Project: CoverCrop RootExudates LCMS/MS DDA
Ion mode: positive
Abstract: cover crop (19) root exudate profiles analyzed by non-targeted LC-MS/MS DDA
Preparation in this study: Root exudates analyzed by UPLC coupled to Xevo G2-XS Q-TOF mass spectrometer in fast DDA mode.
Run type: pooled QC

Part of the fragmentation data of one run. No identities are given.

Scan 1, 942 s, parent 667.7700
206.1343:36 263.2310:64 273.1049:38 283.9605:42 312.2907:56 326.0790:100 345.0599:36 353.0848:36 387.1783:50 430.7134:54 448.6849:40 495.1581:42 502.4969:36 508.5446:48 548.9386:42 607.0317:58 610.2906:42 621.2793:42 622.4246:48 624.5059:64 632.7465:36 650.5972:42 650.6158:58 650.7917:38 655.1784:36 657.9025:40 665.3127:82

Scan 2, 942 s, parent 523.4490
70.0659:62 283.0488:54 311.0116:49 339.2445:46 461.3383:100 496.2636:46 513.6603:46

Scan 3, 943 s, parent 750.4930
100.1400:5 117.0851:8 277.9232:8 495.4410:6 521.1003:6 580.2244:8 603.0540:5 637.9811:6 663.4747:6 664.4670:8 683.5353:6 729.0566:7 750.5029:100

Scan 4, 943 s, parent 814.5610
117.0976:7 217.1432:7 285.9037:6 296.2159:7 339.0545:7 356.0564:7 620.7064:8 751.7372:7 771.5924:6 814.5680:100

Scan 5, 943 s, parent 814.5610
157.1271:6 171.0862:9 175.9526:6 281.0484:6 379.3373:6 393.0447:8 441.1469:10 467.3658:6 486.0614:5 505.3427:6 537.3378:5 561.3472:6 600.0009:6 619.3758:6 632.9011:7 648.0267:24 669.4038:12 686.1135:7 693.2693:5 701.8141:10 711.9086:6 723.5133:18 745.0697:6 750.8107:5 768.4578:6 783.4313:14 794.8075:7 798.9149:6 814.5695:100

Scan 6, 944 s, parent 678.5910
117.1008:100 177.9925:50 455.2813:40 465.4018:58 559.3597:56 575.4243:40 623.3857:63

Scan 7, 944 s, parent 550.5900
55.0475:69 95.0844:83 97.1000:66 101.0739:72 123.1148:79 128.0737:83 137.1309:62 151.1479:76 210.1406:83 211.0388:72 217.1034:100 272.1447:62 356.0557:72 368.9197:83

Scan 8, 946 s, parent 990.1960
424.2187:3 466.2635:1 501.5822:1 563.4487:1 571.5851:1 696.5330:2 736.1134:2 768.8268:2 806.9785:2 819.1039:2 841.8254:2 853.9366:1 877.5529:2 879.5832:2 912.2151:2 927.6531:2 983.0687:2 990.1860:100

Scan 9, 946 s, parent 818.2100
221.1422:57 314.9638:52 327.0353:46 335.0905:44 416.0426:54 443.6774:39 491.0290:72 550.3607:50 617.4201:83 629.5893:100 661.4578:50 677.4489:61 717.4624:48 736.9278:41 736.9706:39 746.8868:65 751.5192:44 753.6845:41 755.5516:65 783.6014:39

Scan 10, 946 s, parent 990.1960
220.1377:2 399.8286:1 569.7548:2 659.2944:2 820.9954:2 838.5297:2 853.0567:2 858.9463:1 908.9957:2 946.3724:3 990.1854:100

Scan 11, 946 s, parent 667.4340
216.9127:50 460.2717:67 468.3070:100 543.1909:100 584.2153:100 629.8218:54 656.1198:52 662.3392:48

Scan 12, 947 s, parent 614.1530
89.0620:12 133.0863:41 149.0613:8 177.1129:16 177.1597:11 203.7572:9 221.0777:16 221.0921:27 223.0780:41 223.0974:24 267.0000:10 267.0136:9 269.0067:20 271.0034:12 282.0633:14 283.0379:11 283.0544:9 309.1963:9 356.0711:23 356.0863:25 357.0630:58 357.0808:88 358.0747:63 359.0634:100 359.0835:34 364.2650:10 372.1015:13 388.1392:10 416.2617:9 418.0325:10 471.1317:10 491.0567:14 492.0658:19 581.1271:9 603.5865:11 604.5065:11

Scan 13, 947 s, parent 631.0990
145.1005:50 207.0946:42 232.0901:31 287.9905:33 314.9957:35 416.0169:33 446.3829:42 451.1700:35 458.9617:35 467.3783:31 547.3517:35 549.1265:38 586.3399:35 588.5665:42 589.5389:31 591.4295:35 591.4872:29 591.5043:100

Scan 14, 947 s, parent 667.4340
165.0876:40 188.8741:45 225.0409:45 269.9114:55 325.9840:53 352.9560:45 373.2103:100 389.2606:47 430.7722:43 483.7353:47 489.0566:53 503.4718:57 514.9080:79 541.8525:64 542.1475:45 554.4479:43 570.4615:51 613.9095:68 620.5049:55 622.7108:47 633.4187:70 654.9125:45 655.4448:87 656.5273:43

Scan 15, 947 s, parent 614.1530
89.0549:7 133.0873:7 177.1195:10 221.0889:26 222.0807:15 223.0832:24 223.0928:20 224.0877:15 225.0832:18 268.9940:9 282.0548:15 283.0597:16 285.0468:19 289.1114:8 327.9685:8 329.9627:9 355.0628:7 356.0624:14 356.0797:21 357.0680:82 358.0604:62 358.0774:100 359.0518:10 359.0687:27 359.0913:12 360.0587:7 402.9928:14 404.9747:22 417.0246:18 419.0172:8 419.0394:35 431.0852:8 445.2170:9 492.0465:8 569.5454:9 581.1179:10

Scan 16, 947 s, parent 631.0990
261.1133:86 267.0982:86 337.1324:71 365.0152:68 408.2347:64 568.3849:100 589.3881:68 590.5432:89 591.4778:64

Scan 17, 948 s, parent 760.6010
97.0681:6 117.0880:7 141.1604:6 221.0836:7 295.0973:5 335.8768:6 395.2978:11 453.6820:6 495.5207:13 532.0540:6 553.3199:6 660.9918:10 676.9690:8 679.0186:5 692.5778:7 693.4789:5 714.4643:6 715.4273:6 715.4640:9 756.8108:6 760.6059:100

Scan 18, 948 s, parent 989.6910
274.2039:3 341.1192:2 399.2137:3 660.8791:2 705.9314:2 738.3503:2 751.4978:2 774.6979:2 796.5488:2 816.1122:2 908.9249:2 911.6926:2 944.0355:2 970.6313:2 989.6890:100

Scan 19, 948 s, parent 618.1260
203.0660:77 204.1731:85 210.0857:88 217.1186:73 221.0818:69 255.1895:96 272.0885:73 277.9259:77 287.0391:100 390.9454:92 610.9675:81

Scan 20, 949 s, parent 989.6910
247.8279:3 363.1094:4 381.2639:4 417.9950:3 438.0475:3 498.0800:2 711.7214:2 762.8571:2 834.6246:2 943.7475:7 989.6835:100

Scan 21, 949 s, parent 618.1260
187.1460:9 241.2226:15 249.0083:10 255.2240:9 283.2614:11 287.0412:8 373.2175:8 379.7210:17 451.1138:16 480.8437:8 529.4452:9 600.5253:10 618.1251:100

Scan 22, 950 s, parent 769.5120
107.9652:3 175.1427:5 280.0430:4 311.2889:3 340.9225:4 351.1004:4 414.0077:3 524.2224:3 571.6762:3 688.9556:4 729.4786:4 739.3050:8 755.9352:3 769.5122:100

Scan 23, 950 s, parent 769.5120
213.0099:5 233.1485:5 295.1183:4 311.2908:5 312.3016:5 370.3073:5 437.7827:5 479.9332:7 515.8481:5 531.6876:6 591.3942:5 638.9746:5 672.9014:7 686.7699:11 688.9838:7 708.6782:5 715.0091:5 723.5540:4 749.4737:5 769.5116:100

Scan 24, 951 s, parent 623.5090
154.0602:100 174.0224:70 243.9487:74 369.0721:70 539.1850:78 577.2915:70

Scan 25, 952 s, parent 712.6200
232.2044:19 315.0604:46 331.1466:18 337.9117:20 345.7458:33 349.2143:19 389.2490:18 416.2770:18 420.9564:20 544.2977:34 545.3049:23 608.4633:18 666.4490:41 680.4221:27 694.6453:30 695.6635:20 712.6097:100

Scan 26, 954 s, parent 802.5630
96.9229:42 162.9817:35 185.1179:98 419.2392:40 428.4134:48 437.1868:37 556.3907:52 662.4300:35 670.4230:37 692.4449:100 735.4904:38 787.5004:58

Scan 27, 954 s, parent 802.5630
97.0240:37 157.1013:37 196.1067:39 220.0471:57 231.1483:49 244.1645:100 250.9028:37 361.9630:49 438.9438:37 456.2254:41 561.3592:37 576.8715:49 583.3422:43 672.8529:45 693.9431:41 760.5969:41 775.4183:41 783.6855:39

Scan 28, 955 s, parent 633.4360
281.1161:58 311.3286:55 324.8848:53 351.2441:100 355.1823:47 377.0362:55 385.0623:50 421.2215:55 498.9716:63 552.9726:53

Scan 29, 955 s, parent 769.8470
117.0984:5 383.2089:5 483.4404:5 514.8984:5 597.4816:4 617.8630:5 631.2047:13 655.0851:4 675.9915:8 715.4297:4 728.9855:13 741.5256:6 769.8482:100

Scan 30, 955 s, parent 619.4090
107.9609:19 283.2721:31 573.4535:20 607.6625:21 619.4168:100

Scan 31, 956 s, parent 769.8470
115.0761:5 172.0787:7 324.1827:5 347.1302:4 400.3224:4 431.0468:4 564.0652:4 595.0586:7 599.3704:7 614.7381:4 643.2899:4 663.4423:4 667.7627:4 671.4485:5 686.5923:4 738.5453:4 756.2851:8 769.8495:100

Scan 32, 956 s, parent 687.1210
375.0184:73 461.1630:61 667.4690:100

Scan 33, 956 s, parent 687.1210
232.1733:3 303.0275:2 329.1384:2 375.0924:3 430.7650:2 432.8323:4 460.2833:2 490.9278:2 533.9625:2 551.4243:3 626.3727:3 627.5418:3 681.4392:2 682.4844:4 687.1310:100

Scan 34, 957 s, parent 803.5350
199.1257:49 215.1469:97 279.0201:51 372.9198:97 443.4101:100 452.2781:81 473.3191:65 531.8268:59 554.9906:68 680.5297:49 719.9948:65 724.4734:62 729.5534:76 747.5733:84 756.8587:65 782.7635:51 789.8527:49

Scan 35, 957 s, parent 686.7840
167.1709:3 175.1497:4 255.1053:3 329.8355:12 403.2226:4 409.2411:3 438.1532:3 492.9818:3 503.2984:3 546.8707:3 585.4044:6 604.9489:3 613.9330:6 628.9712:4 641.4212:3 646.9495:4 648.7427:5 674.4041:5 686.7911:100

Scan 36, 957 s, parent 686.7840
221.1405:29 233.1154:100 243.8258:35 263.2429:28 281.2324:29 295.2608:49 354.2490:37 369.3835:57 439.2871:34 441.0547:31 515.3743:37 597.4010:40 667.4368:32

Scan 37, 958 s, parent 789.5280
177.1093:13 178.1129:15 233.0423:15 259.1406:27 283.2621:18 312.1422:18 450.9472:11 458.5182:12 473.9489:12 555.1895:39 600.3690:13 708.7753:14 727.5143:11 770.5423:13 789.5185:100

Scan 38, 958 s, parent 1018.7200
166.0837:6 505.8551:17 599.5148:6 640.3834:15 729.3357:8 826.7333:6 866.6636:6 888.0127:7 934.2313:6 953.9356:8 998.5159:18 1018.7071:100

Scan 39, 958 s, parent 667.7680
91.0545:31 272.1706:26 315.9417:25 385.3199:75 421.1571:26 430.9683:30 494.4413:23 526.3394:100 531.9864:22

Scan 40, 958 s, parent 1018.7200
203.0712:100 327.0428:47 671.0114:47 727.6539:50 770.1850:45 866.9171:55 1001.6508:47
